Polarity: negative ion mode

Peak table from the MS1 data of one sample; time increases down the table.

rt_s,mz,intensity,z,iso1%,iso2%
498,186.893,1.0e1,-,-,-
498,190.931,9.1e0,-,-,-
498,542.738,6.2e0,-,-,-
501,148.902,1.3e1,-,-,-
502,646.632,4.6e0,-,-,-
503,262.826,9.1e0,-,-,-
503,307.782,7.8e0,-,-,-
503,457.784,7.1e0,-,-,-
504,302.797,1.6e1,-,-,-
504,401.805,9.1e0,-,-,-
504,114.939,6.1e0,-,-,-
505,154.950,4.1e0,-,-,-
507,188.887,7.7e0,-,-,-
508,304.799,1.3e1,-,-,-
508,215.168,7.1e0,-,-,-
509,190.895,1.3e1,-,-,-
509,129.935,6.1e0,-,-,-
509,186.891,4.2e0,-,-,-
510,148.903,1.3e1,-,-,-
510,180.853,4.6e0,-,-,-
511,123.905,5.8e0,-,-,-
512,140.900,1.3e1,-,-,-
512,104.930,8.1e0,-,-,-
514,455.780,6.1e0,-,-,-
515,145.902,1.1e1,-,-,-
515,245.823,7.1e0,-,-,-
515,192.893,5.1e0,-,-,-
517,342.868,1.4e1,-,-,-
519,184.894,8.1e0,-,-,-
520,457.799,8.1e0,-,-,-
521,142.896,1.6e1,-,-,-
521,304.786,1.2e1,-,-,-
521,101.930,3.0e0,-,-,-
523,259.820,9.1e0,-,-,-
523,215.168,3.0e0,-,-,-
524,137.009,1.4e1,-,-,-
524,390.800,1.0e1,-,-,-
525,123.904,6.1e0,-,-,-
526,651.154,1.3e1,-,-,-
526,188.893,1.2e1,-,-,-
527,187.888,1.1e1,-,-,-
527,496.711,7.1e0,-,-,-
529,190.928,8.5e0,-,-,-
529,240.867,4.2e0,-,-,-
529,265.839,3.0e0,-,-,-
530,112.982,7.1e0,-,-,-
531,104.933,6.1e0,-,-,-
532,174.868,1.4e1,-,-,-
534,627.640,6.2e0,-,-,-
535,102.949,1.5e1,-,-,-
535,187.895,8.1e0,-,-,-
535,112.988,6.1e0,-,-,-
536,401.818,1.0e1,-,-,-
536,218.835,8.3e0,-,-,-
536,274.797,5.1e0,-,-,-
536,494.726,4.1e0,-,-,-
537,219.831,9.1e0,-,-,-
537,699.340,9.1e0,-,-,-
537,418.791,6.1e0,-,-,-
538,146.940,1.1e1,-,-,-
538,222.834,7.1e0,-,-,-
538,529.720,5.1e0,-,-,-
539,190.887,1.4e1,-,-,-
539,184.894,1.2e1,-,-,-
540,145.902,1.4e1,-,-,-
541,340.869,1.2e1,-,-,-
541,245.823,5.1e0,-,-,-
542,117.929,1.5e1,-,-,-
542,248.940,9.1e0,-,-,-
542,348.841,5.1e0,-,-,-
543,103.924,7.0e0,-,-,-
544,174.869,1.2e1,-,-,-
544,261.817,8.1e0,-,-,-
545,114.938,1.2e1,-,-,-
545,420.805,7.1e0,-,-,-
547,184.890,7.1e0,-,-,-
547,123.905,5.1e0,-,-,-
548,148.902,1.1e1,-,-,-
548,780.932,6.1e0,-,-,-
549,635.036,1.6e1,-,-,-
549,307.792,9.1e0,-,-,-
550,270.870,1.2e1,-,-,-
552,178.856,9.1e0,-,-,-
552,237.875,4.1e0,-,-,-
553,100.932,1.4e1,-,-,-
553,134.896,5.1e0,-,-,-
554,239.825,3.9e0,-,-,-
554,125.901,3.0e0,-,-,-
556,496.724,8.1e0,-,-,-
557,293.176,1.4e1,-,-,-
559,340.856,1.4e1,-,-,-
559,218.836,7.5e0,-,-,-
560,142.897,1.3e1,-,-,-
560,215.832,6.1e0,-,-,-
560,190.939,6.1e0,-,-,-
563,103.921,9.1e0,-,-,-
564,174.867,1.6e1,-,-,-
565,154.945,7.1e0,-,-,-
565,220.827,6.2e0,-,-,-
566,492.785,6.1e0,-,-,-
